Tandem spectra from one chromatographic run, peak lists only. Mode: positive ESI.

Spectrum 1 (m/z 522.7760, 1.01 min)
strong (>30%): 270.311 226.951 158.963 252.874 271.327 388.844 410.197 480.504 184.886 362.918
medium (5-30%): 317.898 308.031 320.861 460.997 193.011 268.935 216.926 268.302 270.284 283.281 294.930 386.368

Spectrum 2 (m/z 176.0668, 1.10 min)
strong (>30%): 146.004 116.004 101.001 137.000 106.998
medium (5-30%): 97.993 125.008 137.999 98.993 108.994 154.028 100.076 139.003 158.969 158.010 148.002 147.005 129.987 134.978 138.958 146.990 117.002

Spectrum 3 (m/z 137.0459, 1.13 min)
strong (>30%): 106.998 116.004 97.994
medium (5-30%): 125.006 126.010 99.988 116.929 97.008 135.052 115.849 131.999 100.016 108.997 117.995 107.994 124.990 115.016 117.005 106.960 105.065 134.975 115.886

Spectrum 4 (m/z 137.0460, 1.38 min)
strong (>30%): 106.998 116.004 97.994
medium (5-30%): 125.008 117.001 134.976 90.986 126.997 97.965 117.999 130.006 109.062 127.042 134.999 89.973 98.030 116.927 114.984 120.942

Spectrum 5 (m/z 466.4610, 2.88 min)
strong (>30%): 412.283
medium (5-30%): 337.250 413.283 183.112 199.150 211.140 431.298 319.240 464.195 430.292 292.977 156.066 169.097 178.119 228.195 233.076 332.233 386.916 152.042 158.080 269.191 175.112

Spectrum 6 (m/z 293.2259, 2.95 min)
strong (>30%): 160.132 291.155 291.119 165.051 291.193
medium (5-30%): 209.074 250.089 234.073 273.078 263.085 55.939 123.059 201.067 133.083 226.108 181.045 133.060 207.059 245.096 281.110 216.110 219.045

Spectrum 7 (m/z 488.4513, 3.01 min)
strong (>30%): 413.265 470.285 251.125 471.285
medium (5-30%): 430.295 485.814 271.961 341.201 409.142 485.196 157.069 189.130 191.147 360.326 319.251 194.061 437.170 161.138 179.047 254.097 263.119 288.025

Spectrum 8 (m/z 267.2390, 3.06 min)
strong (>30%): 265.139 252.116 227.040 265.177 141.022 157.105 162.970 121.076 177.125 195.060 241.110 143.057 178.103 189.137 146.042 171.068 247.132 109.103 128.952 213.038 233.043 103.052

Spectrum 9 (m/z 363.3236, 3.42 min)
strong (>30%): 285.166
medium (5-30%): 286.169 361.192 361.230 260.022 343.028 283.164 134.959 322.924 250.082 109.096 187.046 287.084 215.100 258.053 158.961 314.177 111.041 237.034 329.227 194.056 247.139

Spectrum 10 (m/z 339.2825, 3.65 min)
strong (>30%): 337.195 337.162 259.129 272.018 275.113 263.118 181.024 181.050 292.896 119.085 219.130 159.114 275.069 190.041 241.124 101.948 77.111 159.086 183.118
medium (5-30%): 149.088 184.032 185.048

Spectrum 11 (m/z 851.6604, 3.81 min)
strong (>30%): 437.193 438.195
medium (5-30%): 439.198 383.875 440.236 234.154 248.973 305.167 445.248 165.137 535.216 778.525 281.132 435.286 437.839 732.266 365.133 671.082
weak (<5%): 452.026 663.802 273.918 292.097

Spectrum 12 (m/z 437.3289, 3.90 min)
strong (>30%): 435.237 435.278 435.310 435.196 243.170 403.280 362.203 361.168 131.085
medium (5-30%): 435.292 224.141 324.206 403.207 417.262 370.024 126.122 274.037 182.889 343.954 345.117 401.018 401.229

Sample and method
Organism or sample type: Cyanobacteria
Mass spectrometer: maXis
Preparation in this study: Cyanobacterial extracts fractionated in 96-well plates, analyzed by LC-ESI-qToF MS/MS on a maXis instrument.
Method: LC-ESI-qToF MS/MS, maXis
Dataset: Cyanobacteria
Accession: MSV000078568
